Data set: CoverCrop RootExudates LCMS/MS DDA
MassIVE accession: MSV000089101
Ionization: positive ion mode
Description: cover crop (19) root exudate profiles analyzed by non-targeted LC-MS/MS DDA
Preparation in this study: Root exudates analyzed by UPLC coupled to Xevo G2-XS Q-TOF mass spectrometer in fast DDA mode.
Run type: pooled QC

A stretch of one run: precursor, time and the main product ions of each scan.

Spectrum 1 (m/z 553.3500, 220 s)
536.3680   287
535.3593   999
387.2605   138
369.2494   308
351.2391   235
287.2488   200
267.1349   184
185.1293   137
168.1028   106
167.1197   275

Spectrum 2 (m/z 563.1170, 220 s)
520.3419   138
438.1150   149
437.1046   999

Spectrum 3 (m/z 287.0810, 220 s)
244.0915   321
243.1223   261
243.0884   456
214.0556   542
198.0677   303
172.0856   999
131.0887   389
128.0755   293
127.0892   261
84.0899   253

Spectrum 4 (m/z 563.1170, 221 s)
520.3702   63
520.3462   358
438.1026   92
437.1080   999

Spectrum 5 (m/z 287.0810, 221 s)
257.1198   327
244.1205   431
243.1196   550
243.0904   821
198.0656   382
173.1033   415
172.0920   999
142.0500   265
131.0909   281
100.1096   245

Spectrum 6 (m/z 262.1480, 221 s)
181.1073   105
181.0995   41
180.1026   999
162.0930   178
106.0655   47
91.0559   41

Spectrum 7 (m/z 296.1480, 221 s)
261.1578   356
253.0529   999
253.0443   398
252.0394   614
191.0729   433
154.0881   788
111.0441   511
91.0563   412
88.0407   492
87.0444   359

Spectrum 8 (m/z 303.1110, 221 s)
286.1806   553
245.1408   844
222.1148   999
192.9966   396
186.0874   973
174.9966   383
156.0800   545
145.0729   506
144.0847   396
131.0768   428

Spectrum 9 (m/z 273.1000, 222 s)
192.1016   536
185.0730   636
170.0664   475
170.0572   468
169.0797   986
159.0998   999
159.0938   899
159.0872   684
142.0674   517
132.0792   935

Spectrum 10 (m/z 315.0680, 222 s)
256.0684   120
255.0655   999
227.0707   283
199.0764   50

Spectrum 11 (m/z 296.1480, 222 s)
261.1635   145
253.0495   999
252.0504   222
252.0397   302
214.1075   303
170.1170   142
154.0869   483
103.0394   194
88.0446   244
88.0382   338

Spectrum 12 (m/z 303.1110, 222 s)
245.1353   660
222.1126   999
187.0503   758
185.1005   481
172.0787   489
147.0879   636
144.0893   489
135.0875   649
135.0553   517
96.0512   569

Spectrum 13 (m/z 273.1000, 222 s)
227.0833   163
191.0904   173
181.0786   194
170.0592   698
169.0749   331
159.0929   999
142.0673   508
132.0860   282
132.0786   447
130.0679   332

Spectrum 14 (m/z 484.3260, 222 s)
467.3218   475
340.2622   378
337.2121   305
210.1539   999
210.1423   270
209.1665   220
184.0728   376
156.0772   213
114.0924   901
104.1082   301

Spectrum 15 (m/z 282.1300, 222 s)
241.0752   173
200.0707   991
140.0741   240
121.1006   178
113.1163   173
113.0649   178
112.1119   869
111.0877   230
103.0626   190
89.0250   999

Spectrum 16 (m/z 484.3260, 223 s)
467.3331   815
357.2856   528
340.2617   664
337.2119   577
241.1540   778
210.1572   521
210.1474   534
184.0732   999
114.0912   782
104.1057   536

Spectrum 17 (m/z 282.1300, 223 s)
264.0936   172
236.1718   370
200.1294   176
200.0723   586
155.0764   185
154.0626   254
123.0842   218
119.0872   170
112.1127   751
89.0241   999

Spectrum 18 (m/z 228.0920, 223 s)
183.0927   500
130.0674   140
128.0341   628
115.0652   134
101.0240   129
100.0402   999
83.0861   234
82.0295   204
72.0461   179
72.0415   150

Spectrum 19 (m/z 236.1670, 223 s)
155.0838   40
154.1230   298
137.0731   96
121.0917   46
109.0747   107
96.0816   999
95.0648   63

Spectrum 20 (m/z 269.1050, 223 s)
212.1694   228
197.0648   183
156.1355   183
147.0458   500
128.0777   382
128.0688   267
115.0755   348
112.1153   227
97.0674   999
97.0601   180

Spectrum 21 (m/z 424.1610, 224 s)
325.0789   291
275.0921   166
233.0326   239
222.0559   206
192.0842   181
192.0746   245
191.0715   291
171.0982   231
112.1183   532
112.1096   999

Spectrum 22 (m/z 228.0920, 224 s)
183.0957   567
183.0871   234
142.0656   153
130.0701   156
128.1118   303
128.0347   500
100.0476   186
100.0397   999
83.0873   288
72.0454   413

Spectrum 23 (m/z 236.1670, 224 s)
155.0836   118
154.1251   936
154.1083   200
154.0971   137
134.0982   186
117.0706   123
109.0757   168
96.0851   483
96.0799   999
79.0614   187

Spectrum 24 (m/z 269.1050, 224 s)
253.0503   371
241.0499   205
223.1951   203
147.0426   298
142.1268   203
128.0694   371
126.1288   177
115.0763   461
112.1124   409
97.0665   999

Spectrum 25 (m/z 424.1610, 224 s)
407.1992   234
338.1120   220
325.0858   184
295.1175   213
275.0963   515
192.0878   177
192.0734   406
191.0666   284
112.1202   495
112.1122   999

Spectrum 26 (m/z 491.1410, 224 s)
445.2385   116
430.1720   145
429.1647   793
347.1200   175
330.1208   159
329.1153   999
229.0595   61
191.0818   118
156.0795   99
110.0689   67

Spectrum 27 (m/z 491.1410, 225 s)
491.1476   687
445.2459   402
430.1709   332
429.1621   959
404.1528   249
404.1033   220
329.1134   999
188.0822   211
110.0726   245
95.0565   262

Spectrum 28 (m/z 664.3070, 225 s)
664.3051   338
607.2897   167
606.7947   421
511.2290   164
463.7132   351
425.0961   179
231.0985   999
129.1097   518
129.1011   560
116.0722   869

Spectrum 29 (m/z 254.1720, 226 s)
237.1194   156
237.1021   528
227.0759   406
209.1086   999
181.0798   201
181.0667   488
171.0849   142
169.0749   203
112.1168   423
79.0600   160

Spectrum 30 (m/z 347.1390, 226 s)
289.1638   217
285.1667   333
266.1391   209
266.1149   464
265.1324   430
217.1171   229
217.1071   999
184.0744   207
156.0764   537
110.0727   606

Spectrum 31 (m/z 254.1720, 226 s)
237.1105   409
237.0972   184
227.0736   231
209.1072   999
209.0788   156
199.0710   149
181.0742   199
181.0551   166
123.0858   147
105.0740   176

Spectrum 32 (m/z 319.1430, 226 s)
238.1096   646
220.1035   602
220.0913   317
185.0755   384
174.0994   265
170.0597   350
169.0855   343
159.0930   999
132.0809   262
130.0700   298

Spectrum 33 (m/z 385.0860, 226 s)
309.0635   187
207.0714   110
189.0535   257
150.0251   59
149.0235   999
121.0274   84

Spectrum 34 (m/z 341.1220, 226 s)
323.1996   185
305.1974   172
295.1458   699
287.1698   106
279.1530   185
267.1816   199
207.1503   313
137.0788   112
136.0775   999
94.0705   119

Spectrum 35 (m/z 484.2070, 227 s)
466.2377   46
466.2217   73
340.2820   51
184.0747   999
104.1078   430

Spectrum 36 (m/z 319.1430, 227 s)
238.1081   355
227.0789   497
220.0987   999
185.0724   327
170.0616   435
159.0952   492
146.1034   254
146.0617   265
132.0807   298
130.0656   299

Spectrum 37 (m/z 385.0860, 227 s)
309.0599   108
256.1386   47
207.0654   88
189.0552   172
149.0319   216
149.0241   999
121.0301   77

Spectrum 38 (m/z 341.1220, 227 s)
324.2115   96
323.2005   202
305.1866   123
295.1506   526
295.1367   164
267.1841   327
267.1463   121
207.1505   152
149.0244   111
136.0765   999

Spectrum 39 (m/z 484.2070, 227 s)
467.2555   50
466.2827   45
466.2203   57
184.0738   999
142.1296   44
104.1080   485

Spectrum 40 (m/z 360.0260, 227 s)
288.0321   275
283.0825   219
282.0786   363
280.0629   675
273.0244   499
268.0622   999
251.0251   927
242.0566   211
241.0508   809
213.0578   352

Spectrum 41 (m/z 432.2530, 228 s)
432.2480   85
415.2086   46
316.1603   42
271.0659   50
177.1143   212
134.0892   42
133.0867   999
90.0688   46
89.0600   921

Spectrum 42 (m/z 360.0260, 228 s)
327.0775   312
288.0330   280
283.0844   277
282.0782   358
280.0612   612
273.0247   620
268.0628   999
251.0270   947
241.0515   823
213.0622   240

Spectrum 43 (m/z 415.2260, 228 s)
415.2293   162
356.1858   115
330.1523   89
312.1810   105
312.1700   243
230.1255   108
230.0934   288
133.0869   622
89.0597   999
87.0440   100

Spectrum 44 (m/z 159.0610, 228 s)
142.0675   203
132.0811   350
131.0663   94
130.0653   793
118.0637   139
117.0583   999
116.0553   75
115.0609   209
115.0545   756
89.0404   87

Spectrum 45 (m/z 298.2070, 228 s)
280.2288   629
255.0939   149
222.1873   593
216.0664   205
181.1823   106
180.1780   999
140.1422   88
114.0558   129
101.0597   168
98.0980   132

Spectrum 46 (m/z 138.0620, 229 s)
123.0669   236
120.0815   616
105.0570   416
104.0510   506
103.0537   309
93.0717   261
92.0520   314
91.0552   935
80.0481   219
77.0394   999

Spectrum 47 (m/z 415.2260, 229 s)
415.2214   193
350.2727   92
312.1796   89
256.0761   88
184.1362   109
156.1012   135
133.0866   801
114.0935   81
99.0429   96
89.0606   999

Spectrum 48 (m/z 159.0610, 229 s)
142.0648   225
132.0810   450
131.0788   98
130.0650   752
117.0583   999
116.0565   108
115.0548   700
105.0703   74
103.0560   73
91.0540   85

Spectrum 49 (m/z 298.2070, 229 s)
280.2280   477
255.1027   232
255.0920   183
222.1867   163
216.0698   249
213.0490   133
180.1764   999
114.0582   214
112.1161   127
98.1019   120

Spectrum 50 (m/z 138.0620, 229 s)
123.0733   259
123.0661   331
120.0827   520
105.0581   424
104.0504   251
103.0555   314
93.0712   277
91.0549   999
80.0577   186
77.0403   869

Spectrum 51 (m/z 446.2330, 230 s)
343.1073   127
220.1648   122
215.0529   157
202.0545   120
179.0325   151
178.1282   195
133.0881   269
103.0412   999
89.0638   353
89.0580   166

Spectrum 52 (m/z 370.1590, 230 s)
209.1370   91
208.1340   999
201.0782   45
130.0551   43
126.0562   440
100.1179   46
100.1128   57
89.0646   55

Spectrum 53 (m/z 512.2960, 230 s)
495.2477   130
494.3048   94
271.1760   573
175.1214   999
158.0950   268
156.1155   140
115.0842   119
112.0949   113
112.0875   86
86.1024   140

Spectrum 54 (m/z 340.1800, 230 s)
322.1993   428
304.1960   261
295.1479   196
286.1824   275
267.1848   999
240.1337   165
208.1365   319
207.1506   846
136.0766   281
134.0956   232

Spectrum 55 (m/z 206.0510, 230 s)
170.0595   248
146.0621   118
142.0677   112
130.0669   999
118.0709   241
118.0641   607
117.0592   180
115.0600   103
115.0534   265
107.0505   134

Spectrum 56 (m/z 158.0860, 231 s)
158.0849   234
143.0766   340
142.0679   204
132.0806   154
129.0677   404
117.0702   179
115.0592   999
105.0713   238
103.0537   229
91.0536   191

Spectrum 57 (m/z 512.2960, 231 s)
469.1679   106
366.2048   136
271.1769   500
259.1141   156
197.1358   149
175.1203   999
158.0958   423
100.1170   119
86.1012   146
86.0949   193

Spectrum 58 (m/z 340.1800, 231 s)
322.2097   270
306.1483   184
304.1989   275
295.1500   156
267.1842   999
208.1344   185
207.1509   833
136.0889   211
136.0743   183
134.0957   205

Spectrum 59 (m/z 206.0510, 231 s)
170.0623   271
143.0728   90
142.0669   201
132.0844   145
131.0697   140
130.0664   999
118.0644   574
117.0566   135
115.0564   201
91.0574   74

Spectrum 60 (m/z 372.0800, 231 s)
173.0255   43
164.0725   225
148.0474   56
147.0446   943
135.0468   59
135.0385   56
119.0495   176
92.0565   62
91.0550   999
